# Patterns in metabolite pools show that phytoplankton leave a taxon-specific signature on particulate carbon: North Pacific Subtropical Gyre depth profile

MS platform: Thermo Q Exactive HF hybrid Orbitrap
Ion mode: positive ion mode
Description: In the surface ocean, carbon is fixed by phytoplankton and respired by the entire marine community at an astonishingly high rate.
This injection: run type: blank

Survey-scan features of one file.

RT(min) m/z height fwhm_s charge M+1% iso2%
1.06 136.062 6.6e5 1 - - -
1.06 107.071 6.5e5 2 - - -
1.07 116.071 5.6e6 3 1 4 -
1.07 137.552 1.6e6 2 - - -
1.09 157.084 3.0e6 3 1 6 -
1.10 231.084 9.0e5 3 1 10 -
1.11 174.137 2.4e6 3 1 10 -
1.11 128.131 9.4e5 3 1 7 -
1.18 195.123 5.3e7 1 1 9 1
1.18 212.150 2.9e6 1 - - -
1.18 151.097 2.5e6 1 1 6 -
1.18 175.097 1.7e6 1 - - -
1.18 133.086 9.0e5 1 - - -
1.23 268.176 1.0e6 5 - - -
1.25 195.123 2.8e7 1 1 9 1
1.25 245.100 1.4e6 5 1 9 -
1.25 194.118 1.3e6 4 - - -
1.25 141.047 8.1e5 1 - - -
1.25 223.118 7.8e5 4 1 11 -
1.30 239.149 2.3e6 2 1 10 -
1.30 284.207 1.6e6 2 1 11 -
1.30 256.176 7.9e5 2 1 10 -
1.30 261.131 6.4e5 2 1 12 -
1.31 100.076 2.3e6 4 1 5 -
1.35 116.017 7.8e5 3 - - -
1.37 266.160 1.0e6 2 1 11 -
1.39 196.126 1.1e6 1 - - -
1.44 195.123 1.7e7 1 1 8 -
1.44 240.181 1.4e6 1 - - -
1.44 136.062 1.3e6 1 - - -
1.44 141.047 1.1e6 1 1 7 -
1.55 114.067 8.1e5 181 - - -
1.56 312.202 1.4e7 3 1 13 1
1.56 284.171 1.2e7 3 1 11 1
1.56 267.144 1.1e7 3 1 11 1
1.56 289.126 8.3e6 3 1 11 1
1.56 249.133 2.1e6 3 1 11 -
1.57 117.055 7.3e5 3 - - -
1.57 171.099 7.2e5 3 1 9 -
1.57 149.117 2.2e6 1 1 6 -
